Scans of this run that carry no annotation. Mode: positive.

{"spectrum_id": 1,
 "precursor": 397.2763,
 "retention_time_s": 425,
 "productMz": [397.2715, 220.0791, 137.1358, 283.2142, 319.2964, 112.0467, 160.1255, 281.1369, 107.0837, 214.0423, 265.2502, 379.1744, 121.1015, 142.0900, 363.2859, 105.0689, 144.9552, 169.0648, 197.1301, 199.1478, 303.2856, 354.2687, 395.3709, 395.2325],
 "rel_int": [999, 107, 102, 102, 98, 94, 94, 94, 90, 90, 90, 90, 85, 85, 85, 81, 81, 81, 81, 81, 77, 73, 68, 64]}

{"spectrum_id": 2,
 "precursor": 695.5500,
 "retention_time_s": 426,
 "productMz": [365.2661, 353.2669, 366.2710, 367.2735, 527.8989, 325.2079, 354.2704, 365.1338, 424.8630],
 "rel_int": [999, 250, 229, 99, 77, 50, 48, 43, 43]}

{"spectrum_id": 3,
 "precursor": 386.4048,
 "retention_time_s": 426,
 "productMz": [368.3893, 386.4000, 369.3902, 95.0857, 350.3694, 209.2239, 117.0770, 105.0689, 329.1119, 370.3838, 296.1019, 312.2940, 338.4137, 109.1053, 190.9792, 285.1682, 129.0562, 161.1309, 166.0795, 210.1595, 380.2244, 159.0782, 356.2569, 367.3139, 324.3417, 368.2615, 362.1676],
 "rel_int": [999, 589, 209, 166, 149, 111, 102, 98, 98, 98, 94, 94, 94, 90, 90, 90, 85, 85, 85, 85, 85, 81, 81, 81, 73, 73, 68]}

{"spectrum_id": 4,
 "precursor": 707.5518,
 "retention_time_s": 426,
 "productMz": [365.2667, 366.2671, 377.2660, 378.2692, 379.2636, 705.4886, 705.4241, 365.1371, 102.0664, 283.1607, 541.7407, 366.1336, 612.3622, 175.0260, 111.0787, 191.1798, 463.0929, 225.1485, 371.7510, 553.3804, 632.4946, 112.0236, 175.1523, 177.1048, 180.0218, 366.0652, 373.2514, 406.2694, 465.2303, 81.9992, 134.9953, 141.1129, 291.8681, 363.3012, 363.7447, 536.3907],
 "rel_int": [999, 168, 165, 129, 89, 84, 81, 79, 73, 73, 73, 71, 68, 66, 63, 63, 63, 60, 60, 60, 60, 58, 58, 58, 58, 58, 58, 58, 58, 55, 55, 55, 55, 55, 55, 55]}

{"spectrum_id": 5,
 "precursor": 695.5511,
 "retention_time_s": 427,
 "productMz": [365.2656, 366.2671, 353.2669, 367.2452, 354.2684, 401.1999, 693.4286, 631.9595, 362.2219, 191.1385, 199.1618, 363.2973, 366.7501, 373.2628, 377.2257, 223.1482, 283.1472, 351.2796, 353.8741, 124.9916, 165.0510, 351.2444, 364.2870, 450.2832, 577.4418, 609.3253, 121.1036, 177.1074, 249.1127, 331.2132, 363.2540, 368.2724, 457.1734, 657.4665, 687.4653, 399.2058],
 "rel_int": [999, 205, 168, 128, 106, 106, 106, 95, 84, 80, 80, 80, 80, 80, 80, 77, 77, 77, 77, 73, 73, 73, 73, 73, 73, 73, 70, 70, 70, 70, 70, 70, 70, 70, 70, 66]}

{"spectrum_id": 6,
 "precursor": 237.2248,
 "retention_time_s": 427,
 "productMz": [219.2103, 149.1326, 220.2138, 135.1166, 123.1154, 121.1015, 109.1013, 137.1328, 163.0743, 111.1186, 151.1456, 107.0829, 195.0708, 115.1083, 139.1494, 93.0763, 111.0789, 125.1339, 147.1223, 235.1311, 235.1799, 222.0299, 139.1120, 163.1464, 165.1570, 110.1043, 152.1540, 167.1418, 127.1130, 163.0241, 164.1497, 177.1618, 181.1572, 190.0022, 231.0909, 96.0886],
 "rel_int": [999, 549, 545, 487, 413, 339, 268, 260, 198, 194, 186, 153, 132, 128, 124, 120, 116, 112, 99, 99, 99, 95, 91, 91, 91, 87, 87, 87, 83, 83, 83, 83, 83, 83, 83, 78]}

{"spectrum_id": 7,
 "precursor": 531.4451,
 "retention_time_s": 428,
 "productMz": [277.2148, 529.3484, 278.2189, 293.1840, 199.1730, 311.1888, 295.2184, 397.2690, 279.2235],
 "rel_int": [999, 190, 136, 67, 56, 44, 42, 42, 41]}

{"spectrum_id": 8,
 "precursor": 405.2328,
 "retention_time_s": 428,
 "productMz": [325.2716, 403.2836, 326.2765, 385.2846, 108.0735, 196.0234, 325.7661, 98.0652, 325.3212, 251.1754, 149.0287, 157.1033, 191.1467, 215.1898, 277.2038, 309.3042, 325.0308, 356.2455, 308.1462],
 "rel_int": [999, 367, 290, 69, 64, 58, 58, 56, 56, 53, 50, 50, 50, 50, 50, 50, 50, 50, 45]}

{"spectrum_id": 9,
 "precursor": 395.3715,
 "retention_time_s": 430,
 "productMz": [395.3661, 145.1018, 159.1177, 147.1170, 213.1645, 255.2107, 133.1020, 173.1371, 135.1169, 201.1578, 331.1550, 146.1063, 275.2677, 235.2467, 247.2345, 109.1017, 329.2078, 241.1973, 329.3366, 91.0544, 148.1150, 235.2040, 229.2026, 238.0666, 107.0856, 137.1333, 151.1514, 306.1476, 121.1008, 143.0842, 163.1511, 175.1458, 196.1262, 197.1299, 261.2551, 311.2720],
 "rel_int": [999, 213, 208, 196, 136, 110, 105, 105, 98, 96, 81, 76, 76, 72, 72, 69, 69, 65, 65, 62, 60, 60, 57, 57, 55, 55, 55, 55, 53, 53, 53, 53, 53, 53, 53, 53]}

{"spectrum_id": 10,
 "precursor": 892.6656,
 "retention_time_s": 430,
 "productMz": [892.6561, 876.6099, 889.5272, 265.1617, 225.0796, 327.1647, 875.6262, 221.1360, 259.0310, 639.4277, 565.3653, 109.1010, 176.1401, 305.1848, 321.1923, 877.6191, 123.0409, 261.0958, 285.2786, 339.1475, 347.2182, 387.1088, 200.0070, 236.1471, 635.3915, 723.3901, 121.9868, 142.9418, 209.0770, 280.1440, 337.1782, 368.7780, 459.3477, 507.3211, 601.3953, 625.1600],
 "rel_int": [999, 140, 112, 109, 105, 93, 93, 83, 83, 83, 77, 73, 73, 73, 70, 70, 67, 67, 67, 67, 67, 67, 64, 64, 64, 64, 61, 61, 61, 61, 61, 61, 61, 61, 61, 61]}

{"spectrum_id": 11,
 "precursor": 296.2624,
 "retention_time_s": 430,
 "productMz": [219.2115, 237.2190, 255.2282, 95.0851, 109.0998, 167.1401, 153.1258, 199.1700, 115.0783, 163.1496, 238.2249, 137.1356, 257.2490, 111.0798, 107.0856, 121.0990, 181.1638, 157.1281, 111.1136, 125.0961, 125.1315, 273.2423, 114.1355, 140.1155, 152.1539, 225.2168, 129.0888, 139.1075, 150.1382, 151.1501, 168.1533, 253.7149, 114.9866, 171.1390, 185.1523, 237.1074],
 "rel_int": [999, 599, 436, 224, 220, 220, 204, 200, 176, 172, 172, 164, 148, 140, 116, 116, 112, 96, 92, 92, 92, 92, 88, 88, 88, 88, 84, 84, 84, 84, 84, 84, 80, 80, 80, 80]}

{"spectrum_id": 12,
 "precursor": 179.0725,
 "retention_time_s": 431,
 "productMz": [161.0600, 118.0426, 162.0629, 133.0650, 105.0728, 179.0734, 163.1512, 102.0441, 161.1181, 111.0848, 119.0838, 119.0455, 135.1176],
 "rel_int": [999, 159, 114, 103, 93, 64, 60, 46, 46, 45, 45, 41, 41]}

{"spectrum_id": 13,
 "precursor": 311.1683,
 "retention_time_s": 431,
 "productMz": [135.0454, 161.0964, 177.0528, 257.2466, 239.2337, 162.0997, 146.0746, 293.1814, 309.1931, 309.2549, 118.0748, 294.1841, 105.0671, 97.9744, 309.1360, 185.0417, 221.2276, 100.9705, 143.0750, 165.0968, 235.0406, 150.0643, 111.0471, 147.0764, 151.1476, 161.0574, 168.0399, 179.0741, 203.1026, 217.0391, 275.2497, 119.0187, 133.0961, 155.0639, 256.0991, 259.1142],
 "rel_int": [999, 961, 290, 271, 247, 228, 214, 190, 190, 176, 167, 162, 143, 124, 119, 114, 114, 109, 109, 109, 109, 105, 100, 100, 100, 100, 100, 100, 100, 100, 100, 95, 95, 95, 95, 95]}

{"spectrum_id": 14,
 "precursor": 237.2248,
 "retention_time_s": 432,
 "productMz": [237.2210, 219.2110, 135.1167, 220.2140, 109.1004, 137.1330, 149.1317, 163.1487, 95.0864, 121.0992, 123.1161, 111.0823, 105.0341, 136.1176, 107.0865, 177.1635, 91.0547, 111.1173, 167.1417, 195.1752, 97.0977, 124.1181, 139.1093, 139.1476, 122.1045, 113.0964, 93.0694, 97.0670, 125.0962, 221.2158, 179.1796, 151.1499, 194.1239, 112.1179, 153.1262],
 "rel_int": [999, 729, 337, 196, 167, 162, 162, 144, 130, 112, 109, 101, 97, 84, 78, 66, 62, 59, 55, 55, 52, 52, 50, 50, 48, 47, 46, 45, 42, 37, 33, 32, 32, 31, 31]}

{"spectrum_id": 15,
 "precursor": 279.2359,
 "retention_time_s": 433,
 "productMz": [219.2106, 107.0860, 261.2211, 149.0959, 167.1069, 135.0804, 243.2078, 121.1008, 91.0540, 135.1182, 163.1140, 153.0901, 131.0841, 220.2138, 93.0708, 181.1210, 265.2483, 145.1007, 121.0655, 195.1359, 119.0869, 247.2398, 150.0977, 95.0867, 262.2225, 161.1301, 109.1025, 233.2273, 136.0840, 117.0698, 223.1700, 133.0998, 111.0834, 170.1469, 209.1537, 105.0685],
 "rel_int": [999, 986, 976, 897, 814, 794, 514, 504, 435, 429, 419, 399, 373, 333, 330, 307, 277, 260, 257, 251, 234, 234, 218, 214, 204, 191, 178, 171, 148, 145, 145, 135, 132, 132, 132, 129]}

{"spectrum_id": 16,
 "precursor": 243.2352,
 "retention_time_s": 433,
 "productMz": [103.0733, 109.1012, 117.0904, 101.0599, 187.1529, 191.1643, 107.0815, 223.2090, 149.1340, 167.1404, 241.1399, 169.1525, 95.0841, 131.0876, 123.0806, 125.1337, 177.1495, 111.0807, 143.1059, 180.9858, 203.1289, 224.2154, 228.0662, 186.1576, 139.1142, 97.1007, 106.0779, 111.1183, 173.1587, 225.2228, 229.1393, 125.0970, 145.1228, 135.1167, 163.1485],
 "rel_int": [999, 975, 840, 731, 500, 487, 463, 426, 390, 377, 353, 329, 304, 304, 292, 292, 280, 268, 268, 268, 268, 268, 268, 256, 244, 231, 231, 231, 231, 231, 231, 219, 219, 183, 170]}

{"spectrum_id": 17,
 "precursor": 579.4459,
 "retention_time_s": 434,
 "productMz": [301.2144, 302.2134, 304.2591, 289.2116, 311.1882, 577.3494, 299.1982, 133.0641, 293.1753, 101.0605, 159.9770, 161.0591, 312.1884, 141.1175, 147.0837, 315.1850, 336.1642, 156.0236, 167.1084, 179.0685, 219.1774, 423.3355, 511.3789, 109.9817, 227.2025, 238.1189, 296.1424, 313.2713, 497.3621, 545.3789, 283.1505, 547.8907, 329.2019, 574.4032, 576.3964, 538.3724],
 "rel_int": [999, 344, 310, 213, 165, 165, 146, 142, 131, 97, 97, 94, 94, 82, 82, 82, 82, 79, 79, 79, 79, 79, 79, 75, 75, 75, 75, 75, 75, 75, 71, 71, 64, 60, 56, 49]}

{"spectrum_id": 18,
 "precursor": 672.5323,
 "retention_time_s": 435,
 "productMz": [672.5247, 655.4991, 656.5028, 379.2802, 337.0946, 285.2708, 177.1104, 657.5044, 329.3112, 155.1037, 504.2812, 578.0058, 579.4694, 372.9979, 566.4018, 669.4177, 288.0797, 353.2387, 411.1247, 97.1017, 407.2317, 95.0857, 155.9865, 170.0019, 244.1764, 354.2259, 391.2916, 420.2082, 496.8573, 237.2180, 286.6911, 357.2933, 526.6688, 626.3694, 670.3502, 133.0871],
 "rel_int": [999, 253, 216, 87, 63, 60, 48, 47, 43, 40, 40, 40, 40, 39, 39, 39, 37, 37, 37, 35, 35, 34, 34, 34, 34, 34, 34, 34, 34, 32, 32, 32, 32, 32, 32, 31]}

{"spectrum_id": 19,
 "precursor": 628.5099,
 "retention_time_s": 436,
 "productMz": [611.4746, 612.4739, 177.1116, 285.2785, 283.2580, 154.0038, 386.2177, 547.3853, 327.2029, 150.0668, 161.0400, 163.0799, 270.8421, 124.0863, 267.9965, 212.0602, 281.1668, 493.7553, 568.2056, 131.0718, 174.1327, 308.1407, 358.1467, 376.2489, 419.2345, 203.1092, 293.1703, 302.1673, 349.2813, 353.2049, 391.3571, 561.4065, 625.4240, 133.0802, 209.1116, 222.1411],
 "rel_int": [999, 369, 221, 182, 170, 165, 159, 159, 153, 148, 142, 142, 136, 131, 131, 125, 125, 125, 125, 119, 119, 119, 119, 119, 119, 114, 114, 114, 114, 114, 114, 114, 114, 108, 108, 108]}

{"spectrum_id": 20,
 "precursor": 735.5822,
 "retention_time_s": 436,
 "productMz": [379.2822, 380.2835, 381.2873, 379.2365],
 "rel_int": [999, 267, 103, 44]}

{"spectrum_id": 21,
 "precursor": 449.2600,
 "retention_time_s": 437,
 "productMz": [369.2980, 370.3010, 371.3014, 143.1044, 335.7998, 296.2419, 326.0961, 336.1678, 237.2178, 369.3441, 137.1380, 144.1066, 207.1354, 117.0554, 125.0471, 177.1258, 235.1889, 347.3259, 384.8163, 113.0612, 125.0960, 223.1362, 293.2076, 349.3221, 391.2036, 428.1474, 447.3555, 163.1434, 239.1474, 313.2572, 323.2767, 363.3198, 372.3068, 415.3140, 433.2033],
 "rel_int": [999, 336, 133, 94, 70, 68, 63, 60, 58, 58, 56, 56, 56, 53, 53, 53, 53, 53, 53, 51, 51, 51, 51, 51, 51, 48, 48, 46, 46, 46, 46, 46, 46, 44, 41]}

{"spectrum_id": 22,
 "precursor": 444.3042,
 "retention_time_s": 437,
 "productMz": [347.3150, 151.0969, 348.3207, 349.3250, 285.2745, 286.2863, 402.2158, 195.1281, 205.1914, 115.0528, 133.0875, 324.9662, 355.2441, 441.2890, 275.1354, 300.2660, 217.1950, 303.2742, 326.2146, 427.2716, 262.0734, 339.2135, 399.2905, 425.3727, 364.3364, 188.1266],
 "rel_int": [999, 199, 184, 115, 94, 94, 87, 81, 78, 69, 66, 66, 66, 66, 63, 63, 60, 60, 60, 60, 57, 57, 57, 57, 54, 48]}

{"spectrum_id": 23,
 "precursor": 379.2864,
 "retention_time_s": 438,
 "productMz": [250.0869, 379.2816, 232.0762, 204.0791, 251.0894, 177.0712, 299.1522, 205.0792, 233.0815, 105.0334, 203.0747, 317.1591],
 "rel_int": [999, 801, 280, 127, 104, 62, 59, 56, 52, 51, 51, 46]}

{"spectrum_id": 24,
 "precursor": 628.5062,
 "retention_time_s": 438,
 "productMz": [628.5005, 612.4756, 611.4830, 177.1064, 326.2686, 221.1429, 265.1624, 383.3163, 166.0871, 401.3312, 188.0996, 325.2119, 280.2075, 281.1919, 133.0877, 231.1211, 286.0114, 353.2684, 378.2008, 621.4081, 123.0520, 155.0997, 342.1617, 412.2983, 415.2657, 422.3299, 549.2162, 555.2009, 182.1835, 205.1743, 222.1425, 233.0868, 280.7169, 287.2029, 394.3203, 601.4348],
 "rel_int": [999, 365, 333, 163, 155, 143, 135, 123, 107, 107, 103, 103, 99, 99, 95, 95, 91, 91, 91, 91, 87, 87, 87, 87, 87, 87, 87, 87, 83, 83, 83, 83, 83, 83, 83, 83]}

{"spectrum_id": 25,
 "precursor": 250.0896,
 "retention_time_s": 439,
 "productMz": [232.0751, 231.2137, 250.0879, 105.0335, 233.0758, 204.0773, 178.0781, 201.0584, 157.0260, 203.0697, 121.1002, 231.1452, 175.1523, 205.0842, 230.1910, 176.0691, 225.1334, 231.0968, 99.0222, 142.9776, 163.1408, 169.0673, 177.0652, 151.0499, 149.1403],
 "rel_int": [999, 217, 217, 182, 170, 146, 142, 134, 118, 103, 91, 91, 87, 87, 87, 79, 79, 79, 75, 75, 75, 75, 71, 67, 55]}

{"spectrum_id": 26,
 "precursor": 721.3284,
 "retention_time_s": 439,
 "productMz": [379.2823, 365.2641, 367.2801, 177.0912, 380.2808, 399.1753, 368.2792, 361.2763, 364.2523, 105.0332, 142.9324, 363.2288, 123.0443, 273.2095, 390.2918, 501.2049, 219.0911, 258.9863, 361.9114, 384.1886, 666.4534, 708.9930, 717.4191, 168.0993, 227.1964, 283.2709, 175.1363, 243.1582, 319.2286, 384.2470, 391.1288, 614.1931, 638.3928, 674.9180, 363.2865, 377.1478],
 "rel_int": [999, 372, 333, 186, 173, 111, 91, 85, 85, 78, 75, 75, 72, 72, 72, 72, 69, 69, 69, 69, 69, 69, 69, 65, 65, 65, 62, 62, 62, 62, 62, 62, 62, 62, 59, 59]}

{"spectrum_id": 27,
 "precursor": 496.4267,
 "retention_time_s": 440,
 "productMz": [479.3932, 480.3951, 496.4216, 283.1746, 133.0851, 205.0831, 481.4033, 177.1117, 329.3021, 494.3460, 285.2780, 286.2822, 451.2838, 465.3283, 198.2341, 284.1763, 391.3533, 396.2611, 313.2572, 125.1338],
 "rel_int": [999, 336, 290, 259, 230, 139, 119, 109, 94, 61, 55, 53, 53, 53, 50, 48, 48, 48, 43, 41]}

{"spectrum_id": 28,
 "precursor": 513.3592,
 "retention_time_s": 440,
 "productMz": [513.3528, 397.2711, 511.3351, 341.3030, 455.3093, 372.2553, 131.0042, 510.3296, 177.0927, 105.0333, 135.1200, 325.2243, 370.2702, 503.3616, 142.0780, 283.1806, 283.2604, 454.2979, 183.1966, 212.1483, 284.1852, 115.0038, 259.1288, 366.8108, 398.2733, 511.2783, 122.0967, 255.0977, 266.1802, 321.2103, 376.2724, 383.2112, 404.2159, 197.1393, 329.2368, 411.3098],
 "rel_int": [999, 342, 152, 123, 115, 108, 104, 104, 97, 93, 93, 89, 89, 89, 85, 85, 85, 85, 82, 82, 78, 74, 74, 74, 74, 74, 71, 71, 71, 71, 71, 71, 71, 67, 63, 63]}

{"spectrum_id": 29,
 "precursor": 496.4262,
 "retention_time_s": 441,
 "productMz": [479.3939, 177.1125, 480.3956, 283.1753, 133.0859, 413.3241, 285.2777, 414.3243, 221.1383, 283.2628, 329.3054, 284.1761, 127.1435, 265.1668, 284.2668, 415.3232],
 "rel_int": [999, 226, 222, 196, 187, 160, 127, 125, 89, 75, 58, 48, 44, 44, 43, 43]}

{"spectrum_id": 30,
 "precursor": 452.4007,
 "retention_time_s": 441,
 "productMz": [435.3676, 239.1482, 133.0859, 436.3717, 285.2792, 134.0913, 177.1134, 221.1357, 450.3167, 329.3132, 437.3804, 241.1598, 131.0695, 413.2032, 434.2162, 151.1003, 155.1780, 398.3140, 435.5098, 198.2230, 240.1569, 279.2366, 111.0807, 261.1474, 285.3561, 407.3479, 409.2964, 155.1260, 270.2046, 312.2061, 435.3017, 395.3589],
 "rel_int": [999, 347, 301, 268, 180, 99, 90, 88, 81, 79, 79, 60, 58, 55, 55, 53, 53, 51, 51, 49, 49, 49, 46, 46, 46, 46, 46, 44, 44, 44, 44, 42]}

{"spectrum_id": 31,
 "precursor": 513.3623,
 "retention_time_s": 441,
 "productMz": [376.2785, 397.2725, 142.9396, 376.7768, 455.3141, 398.2771, 456.3076, 497.3403, 271.1924, 371.2651, 342.7504, 377.2864, 251.1786, 154.0852, 177.1656, 371.7854, 411.3028, 470.3213, 230.7887, 240.0834, 279.2466, 453.3005, 493.3226, 494.3653, 259.1306, 283.2777, 377.7742, 379.2876, 413.2557, 436.3921, 464.2229, 135.1177, 161.1334, 222.1247, 271.2448, 301.1694],
 "rel_int": [999, 970, 574, 465, 455, 327, 307, 307, 267, 267, 257, 257, 247, 228, 228, 218, 218, 218, 208, 208, 208, 208, 208, 208, 198, 198, 198, 198, 198, 198, 198, 188, 188, 188, 188, 188]}

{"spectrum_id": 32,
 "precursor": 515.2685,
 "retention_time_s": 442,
 "productMz": [515.2628, 513.3524, 397.2711, 456.3162, 436.3984, 496.1749, 177.0907, 398.2757, 298.1958, 455.3140, 109.0990, 376.2759, 105.0342, 259.0536, 162.9175, 376.7817, 411.2817, 425.2850, 265.1368, 326.2542, 330.2272, 336.2190, 187.1465, 283.2610, 351.2945, 161.0577, 254.1175, 255.1740, 396.3127, 496.3929, 371.2359, 481.3586, 303.1951, 439.2727, 497.3643, 512.3445],
 "rel_int": [999, 263, 106, 78, 74, 57, 55, 52, 49, 49, 40, 38, 35, 35, 34, 34, 34, 34, 32, 32, 32, 32, 31, 31, 31, 29, 29, 29, 29, 29, 28, 26, 23, 23, 23, 22]}

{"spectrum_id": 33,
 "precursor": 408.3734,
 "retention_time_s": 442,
 "productMz": [391.3407, 195.1223, 133.0861, 392.3459, 177.1095, 393.3419, 285.2781, 405.2960, 224.0447, 231.2208, 349.3185, 133.0664, 141.1598, 107.0693, 197.2305, 396.7640, 115.0763, 188.9896, 319.1882, 376.2841, 129.1713, 196.1224, 291.2230, 125.1339, 347.1587, 151.0972, 266.2549, 363.3121],
 "rel_int": [999, 442, 271, 227, 204, 87, 84, 78, 73, 73, 73, 70, 67, 64, 64, 64, 62, 62, 62, 62, 56, 56, 56, 53, 53, 50, 50, 48]}

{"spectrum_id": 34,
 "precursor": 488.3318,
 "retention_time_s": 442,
 "productMz": [391.3405, 392.3457, 283.2643, 408.3617, 195.1217, 196.1320, 325.2352, 318.2917, 471.2574, 124.9938, 133.0883, 239.1602, 409.1636, 486.3728, 143.0062, 297.2215, 97.1008, 293.2929, 364.2528, 371.2182, 109.0679, 111.0828, 137.0915, 181.0983, 217.1951, 247.8591, 285.2746, 410.3773, 101.9519, 105.0709, 120.0775, 391.9355, 95.0895, 129.9861, 173.1320, 286.2865],
 "rel_int": [999, 300, 163, 157, 108, 98, 91, 85, 85, 82, 82, 82, 82, 82, 78, 75, 72, 72, 72, 72, 69, 69, 69, 69, 69, 69, 69, 69, 65, 65, 65, 65, 62, 62, 62, 62]}

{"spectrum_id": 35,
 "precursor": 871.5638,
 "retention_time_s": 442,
 "productMz": [515.2626, 516.2654, 517.2632, 395.3087, 379.2794, 513.3548, 142.9398, 435.3048, 513.1868, 254.9930, 482.1570, 515.3690],
 "rel_int": [999, 410, 110, 67, 63, 56, 53, 49, 42, 40, 40, 40]}

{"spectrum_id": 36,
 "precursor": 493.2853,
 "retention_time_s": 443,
 "productMz": [413.3235, 414.3239, 491.3339, 439.3643, 415.3293, 427.1320, 125.0916, 381.3337, 143.1132, 109.0658, 211.1521, 163.0749, 123.0807, 131.0513, 468.2711, 119.0883, 450.7093, 479.3524, 128.0598, 167.1469, 187.1463, 211.0914, 339.2113, 441.3503, 159.1194, 182.0842, 308.2700, 439.3227, 445.2012, 450.3295, 111.9583, 143.0846, 144.0988, 202.1701, 215.1907, 251.2384],
 "rel_int": [999, 204, 128, 106, 87, 81, 73, 73, 71, 68, 68, 65, 62, 62, 62, 60, 60, 60, 57, 57, 57, 57, 57, 57, 54, 54, 54, 54, 54, 54, 52, 52, 52, 52, 52, 52]}

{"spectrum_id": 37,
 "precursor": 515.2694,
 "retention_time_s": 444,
 "productMz": [513.3536, 455.3177, 142.9409, 397.2697, 391.2863, 411.3242, 177.0898, 512.3311, 227.1276, 353.2422, 398.2660, 239.1693, 239.2380, 250.1492, 495.3735, 147.0475, 244.1856, 285.1747, 347.2407, 387.2133, 513.4135, 125.0938, 184.7823, 371.2373, 501.2629, 95.0856, 193.0862, 236.9913, 242.1425, 312.2657, 377.1976, 472.6610, 513.2362, 314.2151, 329.2343, 386.2373],
 "rel_int": [999, 484, 304, 286, 279, 248, 211, 205, 186, 180, 168, 161, 161, 161, 161, 155, 155, 155, 155, 155, 155, 149, 149, 137, 137, 130, 130, 130, 130, 130, 130, 130, 130, 124, 124, 124]}

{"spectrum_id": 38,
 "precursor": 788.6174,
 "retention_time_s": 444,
 "productMz": [788.6093, 390.2291, 437.2540, 522.2203, 310.2138, 143.1013, 173.1515, 207.1068, 231.1973, 319.2323, 321.2068, 344.1762, 502.3140, 273.1570, 328.8088, 559.2886, 109.1031, 249.1440, 379.2693, 446.2001, 523.4158, 619.8083, 753.4216, 175.1627, 347.2797, 358.2219, 367.2184, 395.2328, 413.3041, 486.3087, 640.4240, 657.8895, 291.2183, 771.5941, 785.4804, 249.1985],
 "rel_int": [999, 83, 81, 69, 66, 63, 63, 63, 63, 63, 63, 63, 63, 60, 60, 60, 58, 58, 58, 58, 58, 58, 58, 55, 55, 55, 55, 55, 55, 55, 55, 55, 52, 52, 52, 49]}

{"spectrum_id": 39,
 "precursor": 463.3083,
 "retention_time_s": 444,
 "productMz": [463.3020, 461.3187, 311.2570, 208.0807, 105.0708, 133.1077, 235.1950, 95.0875, 445.1802, 135.0738, 313.2713, 264.2053, 308.2002, 379.2749, 391.1407, 443.3364, 159.1054, 187.1410, 192.0466, 217.1980, 298.2163, 327.2281, 419.0717, 325.2108, 460.3025, 461.3586],
 "rel_int": [999, 125, 112, 86, 82, 79, 76, 73, 73, 69, 69, 66, 66, 66, 66, 66, 63, 63, 63, 63, 63, 63, 63, 59, 56, 53]}

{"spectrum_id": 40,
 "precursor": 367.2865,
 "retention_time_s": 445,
 "productMz": [365.1347, 367.2823, 217.0359, 117.0684, 105.0689, 308.3051, 166.0103, 131.0011, 325.3214, 347.2373],
 "rel_int": [999, 725, 124, 52, 47, 45, 42, 40, 40, 40]}

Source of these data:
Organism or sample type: Homo sapiens
MS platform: maXis
Preparation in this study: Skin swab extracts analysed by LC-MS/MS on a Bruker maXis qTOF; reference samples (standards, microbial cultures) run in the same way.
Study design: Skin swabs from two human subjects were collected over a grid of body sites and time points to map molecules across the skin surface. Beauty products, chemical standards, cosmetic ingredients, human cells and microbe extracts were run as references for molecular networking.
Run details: material: skin swab
Project: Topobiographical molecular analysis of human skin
